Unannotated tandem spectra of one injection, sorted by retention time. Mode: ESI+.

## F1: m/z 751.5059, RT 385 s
131.0750 167; 679.4617 999; 680.4614 282; 711.9685 88

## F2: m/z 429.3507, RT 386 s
95.0906 130; 105.0747 87; 107.0911 225; 109.1062 158; 121.1068 107; 133.1060 106;
135.1201 161; 143.0894 88; 145.1058 280; 147.1211 220; 159.1222 310; 161.1363 204;
171.1206 174; 185.1343 96; 187.1524 98; 199.1533 147; 201.1658 121; 213.1677 184;
227.1808 193; 241.1955 117; 253.1976 97; 255.2136 151; 303.2336 170; 317.2519 95;
409.3107 140; 411.3267 999; 412.3322 342; 426.2367 154

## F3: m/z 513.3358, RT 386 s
165.0949 51; 329.1718 78; 413.2311 47; 493.2941 190; 494.3000 57; 495.3113 33;
510.2849 31; 511.3060 999

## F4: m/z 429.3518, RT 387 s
107.0896 156; 109.1062 150; 119.0893 103; 121.1063 134; 131.0896 127; 133.1071 119;
135.1214 97; 145.1046 321; 147.1205 155; 149.1384 102; 157.1048 105; 159.1216 230;
161.1374 133; 199.1520 143; 213.1668 217; 215.1849 84; 227.1826 122; 241.1972 144;
253.1970 93; 255.2136 163; 301.2160 100; 303.2355 168; 305.2493 91; 317.2511 127;
411.3277 999; 412.3310 309; 426.2306 120; 427.2346 128

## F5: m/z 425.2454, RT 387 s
81.0762 206; 85.0333 768; 95.0895 353; 107.0893 342; 109.1065 405; 119.0911 399;
121.1068 189; 131.0897 306; 135.1217 323; 145.1057 491; 147.1228 426; 151.0782 438;
151.1181 197; 157.1044 237; 159.1232 344; 161.1356 220; 165.0957 208; 171.1207 225;
173.1353 220; 191.1081 287; 213.1676 204; 241.1974 197; 255.2162 235; 335.1891 185;
355.2662 237; 411.3269 999; 422.3279 728; 423.3280 256

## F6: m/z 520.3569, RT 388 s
86.1020 43; 104.1119 221; 125.0042 62; 184.0772 999; 185.0804 62; 502.3313 36

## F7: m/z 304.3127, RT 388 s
91.0594 744; 92.0613 32; 212.2407 999; 213.2440 60; 284.2999 34

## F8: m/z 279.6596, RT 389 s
79.0606 63; 81.0738 79; 86.1025 187; 93.0735 61; 95.0903 64; 104.1131 410;
105.0742 50; 107.0885 61; 112.9955 230; 125.0030 225; 131.0058 122; 136.9349 187;
149.0225 204; 154.9451 181; 162.9495 60; 163.0200 50; 167.0280 61; 172.9557 143;
180.9630 138; 184.0776 999; 190.9684 146; 198.9708 238; 210.9716 81; 216.9828 216;
226.0199 54; 228.9794 82; 240.1033 64; 244.0323 52

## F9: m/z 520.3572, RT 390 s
86.1016 51; 104.1117 247; 125.0043 63; 184.0770 999; 185.0802 65; 337.2756 31;
502.3305 36

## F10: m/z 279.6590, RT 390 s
79.0599 66; 81.0758 123; 86.0990 106; 95.0900 171; 98.9888 64; 104.1116 546;
105.0762 70; 109.1065 63; 112.9964 211; 125.0035 211; 131.0052 202; 136.9362 128;
139.0355 112; 149.0273 203; 154.9455 188; 162.9511 154; 163.0177 66; 172.9562 247;
180.9622 240; 184.0779 999; 185.0797 81; 190.9676 190; 198.9722 213; 210.9711 99;
216.9800 236; 217.9874 102; 228.9832 166; 258.0439 79

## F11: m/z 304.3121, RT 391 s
91.0593 999; 92.0608 59; 107.0867 55; 131.0037 61; 145.1048 42; 149.0152 42;
165.0432 44; 212.2409 736; 213.2433 67; 284.3021 91

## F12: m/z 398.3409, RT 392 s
83.0919 45; 85.0342 999; 86.0393 47; 91.0594 58; 93.0732 41; 95.0898 66;
107.0898 80; 109.1064 69; 121.1080 42; 123.1206 44; 135.1206 78; 137.1383 42;
139.1200 41; 144.1113 84; 145.1045 53; 147.1199 65; 149.1363 100; 157.0548 43;
159.1221 50; 161.1363 101; 219.2168 69; 235.2066 44; 237.2272 83; 339.2536 311;
340.2583 45

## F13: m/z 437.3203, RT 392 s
91.0574 70; 93.0764 166; 105.0751 115; 107.0891 153; 119.0901 234; 121.1043 86;
133.1067 93; 135.0869 87; 135.1204 83; 137.1007 84; 145.1064 100; 147.1211 461;
149.1373 320; 151.0798 95; 159.1208 268; 161.1365 119; 165.0944 999; 166.1004 108;
185.1355 69; 189.0946 74; 189.1326 98; 191.1100 104; 201.1655 146; 203.1083 108;
205.1267 183; 217.1266 159; 231.1407 123; 241.1267 83

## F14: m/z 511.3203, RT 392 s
123.0503 96; 165.0922 231; 184.0755 125; 189.0984 87; 327.1974 91; 337.2764 114;
369.2043 340; 371.1730 83; 395.2619 151; 491.2919 77; 493.2908 816; 494.2992 271;
495.3269 119; 509.2321 95; 509.2900 999

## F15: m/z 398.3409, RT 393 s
85.0336 999; 86.0379 61; 95.0925 47; 107.0897 44; 109.1084 48; 119.0888 34;
121.1062 83; 133.1051 32; 135.1218 75; 144.1073 135; 159.1185 31; 219.2117 30;
237.2245 48; 339.2562 107; 340.2627 37; 379.3141 41

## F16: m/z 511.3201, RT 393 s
84.0498 84; 93.0750 98; 147.1223 77; 149.1005 75; 151.0804 88; 165.0931 152;
184.0739 141; 369.2055 355; 395.2545 99; 493.2932 546; 494.3010 209; 509.2919 999

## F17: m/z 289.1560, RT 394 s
209.0863 33; 218.0617 105; 233.0852 999; 234.0874 140

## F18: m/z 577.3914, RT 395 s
97.0699 107; 109.0698 189; 133.1069 56; 141.0230 485; 147.1198 60; 149.0990 90;
149.1371 56; 159.0317 147; 159.1187 55; 187.1516 63; 195.0070 63; 203.1455 74;
217.1635 63; 217.1999 52; 239.1837 70; 253.1987 58; 257.1924 291; 258.1967 60;
271.2078 170; 299.2419 68; 365.3225 205; 383.3333 999; 384.3381 353; 385.3405 55;
401.3455 279; 402.3405 84; 575.3474 48; 575.3892 55

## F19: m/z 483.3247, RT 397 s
131.0748 44; 308.2968 999; 309.3004 495; 310.3072 64; 446.2861 71; 481.2982 139

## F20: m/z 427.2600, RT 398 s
95.0907 258; 105.0742 249; 107.0926 268; 109.1060 372; 119.0885 244; 121.1046 297;
135.1221 220; 147.1212 295; 149.0989 331; 151.0771 999; 161.1337 316; 165.0955 268;
169.1019 198; 175.1521 234; 189.1717 203; 191.1063 388; 192.1155 297; 199.1476 186;
211.1524 200; 213.1676 326; 227.1797 287; 255.2130 374; 411.3283 471; 425.3388 497

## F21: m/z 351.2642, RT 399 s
69.0780 58; 83.0937 66; 111.0469 52; 123.0486 999; 124.0513 55; 137.0636 67;
149.0650 61; 196.0670 47; 274.0970 60; 305.2487 112; 333.2445 145; 349.2357 79

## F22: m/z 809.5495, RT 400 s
131.0759 483; 483.3199 183; 737.5039 999; 738.5142 448

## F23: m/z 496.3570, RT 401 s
86.1018 57; 104.1119 240; 125.0041 64; 184.0771 999; 185.0802 73; 313.2778 47;
478.3307 36

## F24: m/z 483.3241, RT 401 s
105.0746 36; 147.1202 43; 149.1388 35; 159.1215 57; 161.1360 71; 165.0952 78;
184.1173 36; 243.1435 35; 308.2988 999; 309.2986 359; 310.3082 48; 333.2418 127;
481.2915 162; 481.3280 297

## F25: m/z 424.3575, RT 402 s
81.0739 79; 85.0336 999; 86.0371 69; 93.0752 45; 95.0901 95; 97.1064 53;
105.0738 57; 107.0903 90; 109.1055 76; 119.0899 119; 122.0298 95; 123.1209 63;
133.1080 91; 144.1061 216; 145.1071 56; 147.1219 45; 151.0791 108; 161.1371 59;
165.0968 73; 179.1510 43; 189.1682 76; 191.1113 70; 205.1252 50; 245.2318 66;
263.2408 63; 335.1941 98; 353.2039 53; 365.2707 66

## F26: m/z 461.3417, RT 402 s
81.0758 88; 95.0897 73; 109.1065 165; 119.0891 118; 121.1071 86; 135.1219 252;
145.1032 83; 149.0994 72; 149.1371 110; 151.0796 999; 157.1087 65; 159.1195 116;
161.1331 65; 163.1152 92; 165.0948 204; 171.1190 82; 173.1365 105; 175.1544 95;
177.0970 103; 189.1317 95; 191.0875 67; 191.1113 306; 205.1265 117; 215.1846 75;
219.1792 69; 227.1837 92; 271.2071 74; 423.3254 142

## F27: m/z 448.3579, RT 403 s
81.0752 107; 83.0906 76; 85.0341 593; 91.0597 82; 93.0750 166; 95.0911 118;
107.0895 192; 109.1042 118; 119.0894 106; 121.1054 142; 123.0456 83; 123.1228 85;
133.1065 144; 135.1194 87; 144.1076 124; 145.1046 123; 147.1194 118; 149.0999 153;
150.1446 71; 161.1369 129; 163.1523 77; 165.0950 999; 166.0992 104; 171.1245 83;
175.1132 82; 360.2019 104; 445.3153 172; 446.2594 86

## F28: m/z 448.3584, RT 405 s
81.0773 57; 85.0345 141; 91.0615 36; 93.0764 42; 95.0872 41; 105.0760 49;
107.0921 38; 109.1045 81; 121.1055 62; 123.0865 43; 123.1205 40; 133.1091 33;
135.1241 38; 137.0997 90; 137.1364 60; 144.1080 61; 149.0976 39; 159.1165 45;
165.0946 999; 166.0982 186; 191.1462 34; 445.3217 91

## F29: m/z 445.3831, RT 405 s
85.0331 40; 95.0880 49; 105.0727 44; 121.1056 75; 131.0915 42; 133.1024 92;
135.1194 66; 145.1059 73; 147.1203 53; 149.1004 92; 149.1357 48; 151.0793 134;
159.1210 86; 163.1547 40; 165.0952 999; 166.0988 72; 173.1374 46; 175.1161 55;
185.1354 56; 187.1532 37; 189.1327 66; 189.1694 39; 201.1693 40; 203.1453 34;
255.2145 39; 425.3434 266; 426.3486 81; 443.3554 69

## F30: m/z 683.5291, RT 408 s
680.4141 623; 681.4077 696; 681.4398 999; 681.4853 769

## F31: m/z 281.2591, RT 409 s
67.0617 120; 69.0763 212; 79.0607 307; 81.0760 835; 83.0910 469; 91.0588 235;
93.0751 370; 95.0903 999; 97.0700 181; 97.1060 293; 105.0743 296; 107.0902 369;
109.1058 489; 119.0894 299; 121.1054 461; 123.1220 209; 133.1054 530; 135.1211 255;
137.1004 130; 147.1215 330; 149.1362 236; 151.1160 142; 161.1372 262; 163.1515 139;
165.1300 108; 175.1515 165; 189.1679 120; 263.2416 113

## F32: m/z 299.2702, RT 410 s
67.0602 148; 69.0765 212; 79.0600 224; 81.0756 700; 83.0912 458; 91.0594 214;
93.0749 438; 95.0907 999; 97.0699 192; 97.1064 413; 105.0746 283; 107.0900 466;
109.1057 694; 111.1214 136; 119.0900 342; 121.1058 500; 123.1211 245; 133.1055 494;
135.1212 487; 137.0995 106; 137.1374 141; 147.1208 403; 149.1360 406; 161.1373 252;
163.1525 240; 175.1518 202; 245.2293 157; 263.2408 129

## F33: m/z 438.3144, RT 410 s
116.9903 57; 119.0885 42; 121.1049 43; 135.1208 38; 140.0742 161; 145.0166 44;
145.1058 60; 147.1211 38; 155.0153 53; 159.1213 47; 161.0130 54; 163.1529 40;
165.0945 141; 166.0977 56; 173.0156 97; 187.1504 38; 189.0089 102; 191.1113 42;
205.1257 55; 217.1255 38; 253.1115 39; 266.2876 999; 267.2898 210; 284.2988 198;
353.1801 56; 355.2195 73; 364.2653 99; 420.2917 44

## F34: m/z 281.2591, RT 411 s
67.0607 136; 69.0756 299; 79.0593 175; 81.0757 523; 83.0913 417; 91.0596 217;
93.0751 330; 95.0906 999; 97.0700 119; 97.1055 355; 105.0747 254; 107.0902 505;
109.1064 473; 111.0851 132; 111.1225 93; 119.0904 411; 121.1060 332; 123.1210 236;
133.1050 325; 135.1210 324; 137.1003 184; 147.1209 289; 149.1371 260; 151.1161 119;
161.1359 169; 163.1517 119; 175.1517 180; 245.2283 97

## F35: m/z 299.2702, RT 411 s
67.0605 157; 69.0759 219; 79.0600 305; 81.0754 689; 83.0915 434; 91.0588 212;
93.0747 391; 95.0907 999; 97.0691 186; 97.1061 347; 105.0744 216; 107.0905 521;
109.1058 684; 111.0854 151; 111.1219 134; 119.0897 326; 121.1055 546; 123.1215 260;
133.1055 399; 135.1214 404; 147.1211 353; 149.1365 312; 151.1166 120; 161.1362 260;
163.1521 197; 175.1520 160; 245.2294 147; 263.2408 112

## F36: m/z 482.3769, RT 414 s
81.0751 58; 86.1021 124; 95.0910 90; 104.1119 695; 109.1065 72; 123.1217 67;
125.0045 259; 135.1217 46; 137.1372 85; 149.0995 108; 163.1155 42; 165.0951 999;
166.1002 144; 177.0953 106; 181.0305 168; 184.0771 723; 189.0945 71; 191.1098 129;
203.1086 88; 205.1270 204; 217.1247 65; 219.1430 60; 231.1414 178; 232.1423 43;
240.1045 131; 425.3433 133; 426.3452 86; 480.3467 373

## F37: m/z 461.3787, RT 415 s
81.0775 54; 95.0924 54; 109.1060 128; 121.1048 48; 123.1206 74; 133.1060 55;
137.1371 90; 149.1011 71; 151.0800 157; 165.0561 68; 165.0958 999; 166.0977 118;
175.1181 62; 177.0967 104; 185.1365 48; 187.1169 64; 190.1013 59; 191.1108 235;
203.1098 156; 205.1244 132; 217.1248 95; 231.1393 113; 253.2004 47; 281.1451 68;
292.3006 60; 355.2151 48; 369.2855 50; 425.3444 64

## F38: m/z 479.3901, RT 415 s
83.0914 35; 86.1014 52; 95.0909 65; 104.1117 217; 109.1068 67; 123.1214 71;
125.0045 72; 137.1368 82; 139.0797 37; 149.1010 78; 165.0951 999; 166.0983 133;
177.0945 92; 181.0291 54; 184.0767 302; 189.0947 57; 189.1312 39; 191.1100 116;
203.1088 137; 203.1462 66; 205.1260 196; 217.1262 75; 219.1407 81; 231.1416 136;
240.1030 47; 245.1563 58; 425.3445 172; 426.3446 56

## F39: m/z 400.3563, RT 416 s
85.0335 999; 86.0369 61; 93.0753 91; 98.9894 61; 121.1058 50; 122.1082 45;
133.1055 49; 143.0160 47; 144.1072 150; 145.1086 67; 151.0805 43; 159.1198 45;
161.1347 77; 162.1178 47; 199.0789 96; 199.1531 48; 283.2686 97; 337.2073 55;
341.2723 204; 342.2760 70

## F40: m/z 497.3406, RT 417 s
495.3095 999

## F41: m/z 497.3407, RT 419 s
184.0769 66; 495.3088 999

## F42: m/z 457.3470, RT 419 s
81.0752 127; 95.0907 138; 107.0894 170; 109.1055 135; 119.0882 99; 121.1056 110;
133.1067 145; 135.1220 191; 139.0788 116; 145.1041 90; 147.1203 149; 149.1011 91;
151.0804 215; 153.1307 130; 161.1374 174; 165.0951 999; 166.0985 148; 167.0742 121;
179.1111 94; 191.1106 133; 201.1654 116; 203.1110 154; 205.1255 203; 217.1263 123;
231.1420 91; 333.2855 112; 454.3073 182; 455.2808 380

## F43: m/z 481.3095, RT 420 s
81.0746 80; 95.0912 94; 104.1116 245; 109.1060 77; 123.1219 78; 125.0034 95;
135.1233 67; 137.1373 67; 149.0999 142; 159.1198 53; 165.0950 838; 166.0998 121;
177.0947 54; 181.0292 55; 184.0762 223; 187.0409 348; 188.0435 55; 189.1280 92;
191.1116 138; 203.1086 94; 205.1263 222; 219.1429 60; 224.0947 111; 231.1413 206;
236.0770 50; 317.2473 999; 318.2517 188; 425.3447 178

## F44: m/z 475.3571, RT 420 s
81.0747 60; 93.0752 61; 95.0913 48; 107.0908 65; 109.1056 57; 119.0899 41;
121.1075 55; 123.1213 72; 133.1050 44; 135.1217 116; 137.1001 50; 147.1213 86;
149.1001 71; 153.1320 53; 165.0951 999; 166.0974 72; 175.1510 37; 177.0953 89;
179.1107 56; 189.0935 77; 191.1108 72; 203.1096 111; 205.1251 223; 206.1293 44;
217.1236 40; 229.1238 41; 231.1397 162; 243.1446 41

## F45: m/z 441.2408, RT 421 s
81.0746 80; 95.0909 120; 107.0887 94; 109.1056 97; 119.0897 80; 121.1039 100;
123.1209 115; 133.1056 115; 135.1219 219; 144.0856 77; 149.1007 78; 149.1386 80;
151.0796 155; 161.1367 86; 165.0946 999; 177.0955 148; 187.1147 77; 189.0935 102;
189.1316 89; 191.1072 97; 203.1101 87; 203.1467 75; 205.1247 189; 217.1239 120;
231.1388 73; 245.1553 84; 257.0836 63; 266.2849 65

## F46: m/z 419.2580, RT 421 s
81.0752 53; 93.0748 57; 95.0922 69; 109.1040 57; 119.0906 63; 123.1226 97;
133.1049 52; 147.1233 52; 151.0805 94; 151.1161 85; 154.0672 54; 161.1350 60;
169.0909 66; 181.0914 89; 182.0628 56; 191.0732 49; 195.1069 88; 197.0845 999;
198.0881 151; 201.0938 57; 203.1106 102; 205.0887 52; 219.1049 68; 231.1037 165;
235.1001 114; 237.1167 78; 245.1206 65; 401.2374 50

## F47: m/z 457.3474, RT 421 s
81.0748 84; 93.0756 72; 97.0691 63; 107.0881 106; 109.1057 110; 119.0895 112;
123.1245 110; 135.1211 129; 137.1010 89; 145.1064 86; 147.1210 106; 149.1027 70;
149.1356 61; 151.0766 113; 159.1197 95; 165.0945 999; 166.0997 79; 177.0965 75;
179.1111 72; 189.0944 74; 191.1094 112; 203.1089 76; 205.1267 139; 206.1329 73;
231.1396 109; 423.3319 93; 454.3000 109; 455.2805 131

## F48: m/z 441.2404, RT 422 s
81.0752 135; 95.0890 127; 107.0903 90; 109.1071 168; 119.0892 110; 121.1047 66;
123.1216 67; 131.0890 69; 133.1051 189; 135.1203 128; 137.1015 131; 147.1236 129;
149.0988 69; 151.0815 184; 159.1176 106; 165.0941 999; 166.1001 115; 173.1382 106;
179.1128 72; 187.1518 72; 189.0929 100; 190.0986 61; 203.1100 193; 205.1268 237;
229.1282 64; 231.1414 139; 257.1517 61; 426.1985 70

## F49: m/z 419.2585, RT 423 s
95.0911 115; 107.0893 71; 109.1054 93; 121.1053 65; 123.1202 64; 133.1049 70;
135.1190 84; 147.1232 65; 151.0788 115; 151.1148 65; 154.0657 73; 161.1380 52;
165.0941 50; 169.0888 50; 175.1524 64; 181.0896 103; 182.0626 67; 191.0748 50;
195.1053 106; 197.0842 999; 198.0882 78; 209.0857 49; 219.1037 77; 221.0844 53;
231.1059 166; 235.1020 74; 237.1136 66; 399.3312 84

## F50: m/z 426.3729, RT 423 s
85.0342 999; 93.0728 47; 95.0895 121; 109.1057 43; 121.1064 67; 127.1142 50;
133.1073 43; 135.1234 65; 144.1060 98; 145.1076 100; 149.1000 52; 149.1362 99;
159.1185 57; 163.1530 50; 165.0962 117; 187.1512 75; 213.1670 46; 215.1851 46;
247.2470 81; 255.2215 65; 265.2575 88; 311.2278 46; 367.2857 129; 368.2879 45

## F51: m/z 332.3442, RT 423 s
91.0591 639; 92.0636 46; 95.0907 58; 107.0909 57; 120.0928 58; 240.2716 999;
241.2741 116

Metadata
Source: Mus musculus
Acquired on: impact
Extract: 50% methanol
Infection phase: pre
Time: day 0 post-infection
Material: feces
Method: LC-MS C18 positive ESI, maXis Impact
Latitude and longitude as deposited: 32.84 N, 117.26 W
Treatment: Trypanosoma cruzi infection (CL+Luc)
Health: Chagas disease (infected)
Tags: Chagas, fecal, Trypanosoma cruzi
